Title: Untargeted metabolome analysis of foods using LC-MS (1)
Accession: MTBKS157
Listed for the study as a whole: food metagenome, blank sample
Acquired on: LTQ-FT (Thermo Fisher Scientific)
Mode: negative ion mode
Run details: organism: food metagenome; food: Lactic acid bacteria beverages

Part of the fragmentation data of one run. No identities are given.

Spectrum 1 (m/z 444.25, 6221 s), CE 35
[
	241.22|15
	298.13|17
	325.19|14
	339.10|20
	340.23|14
	386.53|25
	387.43|100
	388.74|35
	398.44|19
	399.30|43
	403.41|15
	408.23|26
	425.29|30
	426.15|34
]

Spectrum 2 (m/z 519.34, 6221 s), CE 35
[
	265.06|16
	463.40|8
	465.43|20
	475.38|34
	476.48|12
	477.47|2
	501.41|100
	502.48|42
	503.47|40
	504.41|15
]

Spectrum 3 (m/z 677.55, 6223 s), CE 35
[
	482.46|15
	549.69|14
	613.04|31
	615.95|100
	619.89|25
	623.74|33
	631.36|40
	633.39|66
	634.19|29
	639.67|17
	641.12|54
	642.61|14
	659.26|70
	659.95|44
]

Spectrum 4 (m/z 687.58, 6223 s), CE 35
[
	628.66|2
	641.22|10
	641.84|100
	644.07|3
	669.18|4
]

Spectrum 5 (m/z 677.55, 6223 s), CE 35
[
	271.21|33
	325.24|7
	422.04|12
	449.12|11
	605.78|11
	616.75|13
	619.89|56
	625.42|10
	634.76|30
	635.86|21
	643.37|16
	649.35|11
	660.67|13
	661.74|100
]

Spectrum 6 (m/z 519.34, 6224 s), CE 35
[
	265.08|16
	399.33|2
	463.40|14
	465.41|21
	475.31|35
	476.47|11
	477.47|4
	501.43|100
	502.43|40
	503.43|45
	504.48|14
]

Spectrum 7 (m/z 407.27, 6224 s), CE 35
[
	389.40|100
	390.38|91
]

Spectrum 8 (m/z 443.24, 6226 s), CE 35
[
	229.11|24
	277.55|25
	337.47|37
	353.39|81
	381.50|25
	382.74|42
	383.43|43
	387.39|100
	397.09|29
	399.41|79
	407.45|66
	414.97|27
	424.63|50
	425.33|97
]

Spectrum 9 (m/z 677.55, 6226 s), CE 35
[
	437.16|13
	561.29|10
	592.77|31
	593.62|17
	613.18|22
	613.94|11
	615.74|46
	632.95|35
	633.86|56
	641.70|25
	643.02|20
	658.66|15
	659.59|100
	660.28|10
]

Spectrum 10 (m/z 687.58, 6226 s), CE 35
[
	641.75|100
	669.50|2
]

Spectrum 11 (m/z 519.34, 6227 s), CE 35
[
	223.01|3
	265.14|14
	459.15|3
	463.46|16
	465.46|24
	475.35|41
	476.50|9
	477.44|3
	483.27|2
	500.74|3
	501.45|100
	502.53|38
	503.47|40
	504.50|19
]

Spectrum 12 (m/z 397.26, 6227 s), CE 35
[
	278.96|16
	303.28|13
	317.54|10
	325.47|100
	329.08|12
	333.36|11
	335.41|63
	337.36|20
	339.35|26
	343.34|98
	351.48|20
	353.19|48
	361.43|17
	379.37|61
]

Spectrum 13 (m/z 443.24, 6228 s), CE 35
[
	181.14|21
	257.36|21
	335.41|25
	337.32|42
	353.39|70
	383.52|40
	384.34|23
	387.31|99
	389.47|36
	397.03|28
	399.29|24
	407.30|64
	424.61|100
	425.44|76
]

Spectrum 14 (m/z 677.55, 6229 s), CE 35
[
	272.09|10
	397.52|10
	464.39|14
	491.20|13
	551.33|15
	579.61|12
	589.63|17
	614.46|24
	615.73|64
	631.71|16
	633.67|32
	641.40|35
	659.56|100
	662.31|20
]

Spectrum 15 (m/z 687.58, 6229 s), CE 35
[
	641.77|100
	669.62|3
]

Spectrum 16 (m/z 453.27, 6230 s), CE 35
[
	373.52|2
	391.34|6
	407.43|83
	408.39|100
	409.45|3
	435.30|13
	436.28|14
]

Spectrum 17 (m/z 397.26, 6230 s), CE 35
[
	273.26|23
	281.55|7
	312.36|11
	313.44|10
	317.31|10
	325.45|100
	335.48|47
	337.61|9
	339.25|45
	343.36|86
	351.36|21
	353.37|39
	358.97|10
	379.35|39
]

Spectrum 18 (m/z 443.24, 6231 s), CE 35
[
	297.37|15
	353.18|100
	371.40|22
	372.43|16
	385.04|13
	387.34|60
	388.25|18
	389.44|19
	398.52|41
	399.53|20
	407.40|78
	415.30|13
	424.37|33
	425.34|58
]

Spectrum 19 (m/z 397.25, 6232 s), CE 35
[
	297.18|5
	312.42|6
	313.19|17
	317.30|9
	325.30|40
	327.35|7
	333.21|8
	335.44|50
	337.41|8
	339.19|32
	343.32|100
	351.17|11
	353.28|23
	379.41|42
]

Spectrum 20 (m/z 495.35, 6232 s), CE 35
[
	373.33|7
	399.53|6
	403.29|7
	431.07|44
	433.45|17
	437.23|7
	451.64|6
	459.47|25
	476.42|16
	477.50|100
	478.53|43
	479.30|32
	493.52|7
	495.36|8
]

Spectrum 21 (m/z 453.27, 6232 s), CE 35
[
	391.61|4
	392.56|3
	393.81|3
	407.41|53
	408.37|100
	409.48|3
	435.50|16
	436.28|7
]

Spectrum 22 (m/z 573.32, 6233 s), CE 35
[
	519.45|100
	520.49|83
	527.95|4
	555.55|3
]

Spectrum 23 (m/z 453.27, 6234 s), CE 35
[
	407.33|100
	435.02|4
]

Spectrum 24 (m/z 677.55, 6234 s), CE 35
[
	376.90|11
	465.64|14
	506.38|12
	615.83|38
	617.07|15
	618.44|13
	631.75|44
	633.90|17
	634.91|11
	635.72|8
	642.59|14
	659.87|100
	660.82|68
	661.44|14
]

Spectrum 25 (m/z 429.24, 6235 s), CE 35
[
	263.36|9
	325.21|26
	327.31|9
	339.27|51
	341.32|64
	343.87|11
	357.40|9
	369.23|10
	371.20|13
	383.33|50
	385.37|24
	399.41|11
	410.52|20
	411.33|100
]

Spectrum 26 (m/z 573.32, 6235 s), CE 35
[
	519.47|100
	520.49|73
	538.20|2
	555.56|4
]

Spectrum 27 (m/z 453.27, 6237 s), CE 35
[
	407.34|100
	435.06|6
]

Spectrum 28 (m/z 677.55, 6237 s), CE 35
[
	571.50|16
	578.69|19
	594.15|10
	607.10|9
	615.94|33
	616.90|28
	631.95|61
	633.76|72
	634.71|28
	642.20|35
	651.03|9
	659.79|100
	660.77|25
	661.39|34
]

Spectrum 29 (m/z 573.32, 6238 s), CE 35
[
	519.45|100
	537.41|4
	555.31|5
]

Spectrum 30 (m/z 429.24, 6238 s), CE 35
[
	158.97|22
	312.96|19
	339.31|100
	341.31|84
	357.38|28
	366.98|21
	369.51|33
	371.05|35
	383.22|24
	385.52|51
	387.55|20
	411.22|53
	412.31|26
	414.29|28
]

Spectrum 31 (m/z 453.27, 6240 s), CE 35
[
	391.61|2
	407.37|100
	435.17|5
]

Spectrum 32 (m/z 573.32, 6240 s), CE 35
[
	518.84|7
	519.47|100
	555.36|4
]

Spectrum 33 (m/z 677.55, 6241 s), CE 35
[
	383.14|30
	462.48|27
	466.33|23
	533.88|22
	535.62|20
	615.85|52
	616.85|51
	618.88|27
	632.46|30
	634.64|48
	643.80|18
	649.29|21
	659.66|97
	660.61|100
]

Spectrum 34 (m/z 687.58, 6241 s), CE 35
[
	641.72|34
	642.82|100
]

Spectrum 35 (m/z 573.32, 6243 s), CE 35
[
	519.47|100
]

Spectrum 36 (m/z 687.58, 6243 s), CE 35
[
	469.40|2
	629.53|3
	634.24|2
	641.81|43
	642.81|100
]

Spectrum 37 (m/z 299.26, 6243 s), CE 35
[
	205.14|2
	211.29|3
	225.23|2
	237.20|4
	239.31|3
	253.30|100
	254.58|7
	255.34|12
	256.59|3
	263.10|3
	280.72|5
	281.36|21
	283.13|6
	284.15|3
]

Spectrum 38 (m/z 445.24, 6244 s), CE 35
[
	237.28|28
	353.28|83
	373.03|41
	381.15|91
	385.31|36
	387.25|40
	388.59|30
	390.36|40
	400.46|36
	401.32|100
	407.63|40
	409.55|97
	427.19|71
	428.41|28
]

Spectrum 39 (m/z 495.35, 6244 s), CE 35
[
	315.17|8
	337.54|9
	431.09|40
	433.48|19
	437.39|12
	449.38|12
	451.24|25
	458.78|9
	459.42|14
	476.44|16
	477.43|100
	478.35|31
	479.27|14
	495.34|9
]

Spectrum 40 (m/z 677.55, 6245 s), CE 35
[
	503.54|18
	509.57|19
	567.10|15
	591.77|16
	593.53|26
	598.48|16
	600.90|31
	611.60|21
	617.12|35
	627.20|16
	635.59|49
	642.71|15
	660.60|29
	661.70|100
]

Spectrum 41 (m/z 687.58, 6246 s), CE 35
[
	641.68|35
	642.78|100
	644.55|3
	652.71|2
	669.57|3
]

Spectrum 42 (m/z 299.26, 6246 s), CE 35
[
	227.22|2
	237.28|5
	239.05|3
	253.31|100
	254.41|7
	255.35|6
	263.17|4
	281.16|29
	282.19|2
	283.14|6
]

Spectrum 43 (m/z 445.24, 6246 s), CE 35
[
	197.30|25
	207.13|38
	259.30|26
	335.23|32
	381.07|79
	385.79|98
	387.52|38
	388.54|57
	390.68|60
	399.30|52
	401.19|88
	409.27|100
	426.43|62
	427.47|65
]

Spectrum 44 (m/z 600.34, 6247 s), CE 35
[
	397.16|10
	471.52|12
	520.72|8
	537.70|7
	539.46|8
	546.64|9
	554.12|13
	556.25|10
	564.41|16
	581.42|100
	582.51|56
	583.30|12
	584.78|10
	585.51|8
]

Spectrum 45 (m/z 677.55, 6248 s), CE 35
[
	403.79|17
	577.35|14
	591.18|14
	601.67|14
	605.66|22
	616.85|55
	617.71|24
	619.84|24
	621.52|24
	633.71|15
	634.73|24
	635.84|50
	661.11|100
	661.74|67
]

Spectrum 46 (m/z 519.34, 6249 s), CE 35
[
	263.07|2
	265.14|10
	463.42|17
	465.41|11
	475.41|37
	476.35|10
	477.53|3
	483.41|2
	499.79|3
	501.42|100
	502.39|39
	503.40|38
	504.57|19
]

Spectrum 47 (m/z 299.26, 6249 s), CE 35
[
	213.17|4
	237.35|11
	239.25|6
	253.27|100
	254.19|6
	255.15|26
	263.07|6
	279.31|2
	281.31|38
	283.06|14
]

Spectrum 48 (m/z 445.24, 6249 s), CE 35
[
	313.36|38
	314.33|26
	323.20|52
	353.21|29
	381.10|92
	385.44|56
	388.40|65
	389.34|98
	399.14|46
	401.49|100
	407.74|67
	417.30|36
	426.64|37
	427.39|99
]

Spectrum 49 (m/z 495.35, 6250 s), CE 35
[
	243.11|8
	367.29|9
	370.38|7
	415.63|8
	431.11|21
	433.90|21
	434.79|10
	449.49|9
	451.56|25
	459.36|11
	476.32|23
	477.48|100
	478.57|22
	479.23|15
]

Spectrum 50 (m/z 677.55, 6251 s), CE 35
[
	311.35|14
	483.87|19
	519.65|14
	563.58|22
	591.41|33
	605.47|21
	615.89|86
	616.78|13
	631.77|43
	632.95|23
	637.16|18
	641.40|24
	658.68|13
	659.75|100
]

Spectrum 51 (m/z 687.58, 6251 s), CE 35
[
	641.76|100
	643.57|2
	669.55|2
]

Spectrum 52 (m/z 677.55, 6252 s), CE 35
[
	271.19|46
	367.18|23
	537.62|16
	565.03|20
	575.76|14
	616.72|30
	618.04|16
	619.46|22
	625.38|14
	632.78|16
	635.32|39
	643.24|57
	660.91|88
	661.91|100
]

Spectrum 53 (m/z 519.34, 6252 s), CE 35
[
	265.10|16
	266.17|4
	463.45|13
	465.37|14
	475.33|28
	476.46|18
	477.51|3
	501.48|100
	502.43|40
	503.44|44
	504.47|16
]

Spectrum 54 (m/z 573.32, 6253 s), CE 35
[
	463.50|2
	468.62|2
	474.50|2
	489.65|2
	519.54|100
	520.44|90
	521.48|50
	529.41|3
	539.04|5
	539.81|2
	556.46|5
	557.56|5
]

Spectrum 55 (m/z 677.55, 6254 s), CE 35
[
	323.25|33
	532.56|20
	545.58|21
	603.70|26
	613.14|29
	615.62|57
	622.62|39
	623.49|22
	632.78|20
	633.63|22
	641.55|40
	659.15|82
	659.80|100
	660.58|17
]

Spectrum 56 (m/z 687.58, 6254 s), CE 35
[
	641.69|100
	669.31|3
]

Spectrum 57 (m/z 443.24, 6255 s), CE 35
[
	207.42|20
	229.41|20
	353.34|46
	381.33|26
	382.14|21
	385.41|30
	387.33|83
	389.46|24
	397.05|18
	399.28|100
	407.47|43
	421.29|24
	424.28|63
	425.37|93
]

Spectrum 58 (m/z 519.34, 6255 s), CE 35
[
	265.12|19
	266.12|3
	463.41|14
	465.45|12
	473.33|3
	475.33|44
	476.44|11
	501.43|100
	502.42|34
	503.44|44
	504.46|12
]

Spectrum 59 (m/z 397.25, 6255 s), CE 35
[
	130.21|10
	279.24|11
	309.11|9
	317.32|8
	318.41|10
	325.30|60
	335.35|51
	339.21|29
	343.34|90
	351.23|11
	353.30|38
	359.27|8
	369.17|16
	379.38|100
]

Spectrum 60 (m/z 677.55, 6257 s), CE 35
[
	365.44|16
	443.40|17
	563.47|19
	593.28|15
	613.16|14
	615.78|73
	618.07|18
	619.76|17
	631.71|16
	632.59|24
	633.69|18
	640.75|30
	641.58|13
	659.65|100
]

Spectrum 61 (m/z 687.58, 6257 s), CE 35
[
	641.76|100
]

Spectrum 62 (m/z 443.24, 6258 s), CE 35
[
	253.30|24
	277.25|27
	335.39|20
	337.25|19
	353.43|37
	355.40|19
	387.39|100
	389.36|21
	397.21|17
	398.18|25
	399.35|16
	407.30|36
	424.06|17
	425.36|38
]

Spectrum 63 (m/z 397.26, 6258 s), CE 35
[
	142.87|5
	283.42|13
	317.27|9
	325.29|41
	329.37|11
	335.48|54
	336.98|10
	339.39|27
	343.38|100
	351.40|22
	353.44|12
	361.44|9
	378.55|11
	379.43|52
]

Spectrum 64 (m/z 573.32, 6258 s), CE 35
[
	519.50|100
	520.50|85
	521.53|51
	530.84|6
	531.76|4
	537.46|4
	539.00|4
	556.38|3
	557.47|6
]

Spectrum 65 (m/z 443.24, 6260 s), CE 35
[
	259.51|34
	269.42|22
	315.19|19
	341.00|19
	353.44|32
	383.34|19
	387.38|100
	388.46|19
	389.33|25
	399.64|31
	406.68|22
	407.37|41
	424.43|22
	425.38|61
]

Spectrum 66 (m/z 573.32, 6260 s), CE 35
[
	519.46|100
	520.49|75
	555.57|3
]

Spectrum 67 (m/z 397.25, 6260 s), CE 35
[
	160.97|12
	312.33|20
	321.28|13
	325.43|71
	333.35|15
	335.41|99
	337.07|12
	339.30|43
	343.44|100
	350.94|26
	351.61|16
	353.34|56
	379.47|82
	397.05|9
]

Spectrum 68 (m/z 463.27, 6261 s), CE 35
[
	208.97|14
	210.09|3
	389.32|3
	401.31|2
	405.23|4
	419.39|6
	429.28|2
	445.40|52
	446.50|29
	447.35|100
	448.44|39
]

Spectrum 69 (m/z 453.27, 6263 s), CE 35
[
	407.36|100
	435.38|5
]

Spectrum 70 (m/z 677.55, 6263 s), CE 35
[
	311.21|14
	328.31|11
	427.60|17
	493.92|10
	512.81|21
	610.21|11
	615.71|41
	616.94|54
	632.69|30
	633.79|21
	634.66|18
	640.22|9
	659.47|99
	660.77|100
]

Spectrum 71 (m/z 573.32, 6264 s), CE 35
[
	253.05|3
	461.59|3
	501.31|2
	511.37|2
	513.23|2
	519.49|86
	520.46|100
	521.49|66
	526.42|4
	529.34|3
	531.40|8
	538.02|2
	539.25|5
	557.48|5
]

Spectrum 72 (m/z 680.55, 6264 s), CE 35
[
	312.30|13
	481.70|10
	521.64|8
	578.58|7
	589.95|8
	612.84|12
	617.55|16
	618.58|18
	619.97|17
	634.21|20
	636.41|16
	644.21|15
	661.63|100
	662.54|12
]

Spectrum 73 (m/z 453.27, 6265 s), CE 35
[
	407.34|100
	434.79|3
	435.47|3
]

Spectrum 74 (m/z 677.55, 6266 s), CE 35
[
	292.90|23
	390.68|17
	399.19|16
	591.82|21
	615.79|56
	616.85|47
	618.23|19
	624.66|16
	631.77|17
	632.48|36
	642.31|18
	659.76|84
	660.74|100
	661.78|27
]

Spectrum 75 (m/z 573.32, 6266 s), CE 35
[
	519.45|100
	529.02|2
	537.45|2
	555.08|5
]

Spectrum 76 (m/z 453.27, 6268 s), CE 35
[
	407.32|100
	434.99|6
	435.64|3
]

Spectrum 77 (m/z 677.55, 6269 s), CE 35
[
	483.15|11
	575.90|11
	615.73|60
	616.61|12
	619.58|14
	620.37|9
	632.42|12
	633.74|21
	634.66|15
	635.56|22
	642.44|23
	659.70|100
	660.77|11
	661.88|13
]

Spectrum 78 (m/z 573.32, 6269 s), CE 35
[
	464.81|2
	519.52|100
	529.38|2
	555.54|2
]

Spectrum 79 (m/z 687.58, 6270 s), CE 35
[
	641.75|30
	642.68|100
	643.61|5
	645.20|3
]

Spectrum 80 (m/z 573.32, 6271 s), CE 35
[
	519.53|100
	537.12|2
]

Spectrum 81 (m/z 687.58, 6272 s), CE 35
[
	451.24|4
	631.34|2
	641.63|45
	642.73|100
	645.31|3
	652.52|5
	655.92|2
	670.45|3
	671.66|2
]

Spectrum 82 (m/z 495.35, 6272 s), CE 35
[
	431.14|38
	433.33|19
	435.47|12
	437.49|21
	449.51|7
	451.16|36
	457.28|15
	459.57|8
	466.62|7
	476.74|31
	477.40|100
	478.27|26
	479.20|22
	480.57|9
]

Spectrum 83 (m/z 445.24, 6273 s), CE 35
[
	357.25|42
	381.08|59
	383.38|34
	385.30|48
	387.27|81
	388.48|35
	389.40|30
	400.90|51
	401.51|67
	409.56|43
	417.53|41
	426.40|64
	427.39|100
	429.32|34
]

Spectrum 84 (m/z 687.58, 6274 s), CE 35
[
	607.51|3
	625.29|4
	628.13|2
	641.81|48
	642.70|100
	643.83|5
	652.53|3
	671.58|4
]

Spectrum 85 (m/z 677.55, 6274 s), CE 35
[
	271.32|21
	369.31|20
	499.82|25
	521.78|18
	575.47|16
	598.45|52
	599.78|28
	616.44|75
	617.61|25
	619.89|26
	633.47|40
	643.35|24
	661.13|28
	661.89|100
]

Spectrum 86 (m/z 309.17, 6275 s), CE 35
[
	96.94|100
	122.97|14
	152.98|8
	169.07|7
	225.33|15
	241.28|11
	246.92|8
	249.20|5
	263.12|6
	265.20|22
	281.30|8
	291.32|54
	293.37|8
	309.26|12
]

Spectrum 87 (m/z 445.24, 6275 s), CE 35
[
	241.27|44
	353.33|32
	377.09|36
	381.24|77
	387.37|54
	389.33|60
	391.40|38
	399.54|60
	400.85|33
	401.55|100
	409.34|40
	418.06|34
	426.79|65
	427.56|44
]

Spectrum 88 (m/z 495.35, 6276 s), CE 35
[
	396.32|9
	397.24|10
	431.18|60
	433.61|24
	437.33|40
	449.26|23
	451.26|27
	459.43|30
	476.46|17
	477.42|100
	478.55|16
	479.24|16
	480.40|9
	495.49|10
]

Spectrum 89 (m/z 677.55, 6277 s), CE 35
[
	589.19|24
	604.04|26
	611.23|34
	618.06|47
	619.87|54
	621.45|54
	632.74|61
	633.68|25
	643.52|48
	649.58|25
	656.43|56
	660.69|69
	661.69|100
	662.69|73
]

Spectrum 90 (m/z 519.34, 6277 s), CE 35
[
	179.00|3
	265.07|14
	463.47|20
	465.39|13
	475.45|46
	476.53|11
	477.57|4
	478.49|3
	483.54|3
	500.85|9
	501.46|100
	502.42|39
	503.43|49
	504.38|18
]

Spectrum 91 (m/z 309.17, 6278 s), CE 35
[
	96.90|100
	122.97|7
	223.24|4
	241.25|8
	245.37|4
	247.09|8
	251.14|6
	263.19|3
	265.17|24
	266.35|3
	277.25|3
	279.28|4
	291.12|12
	309.09|6
]
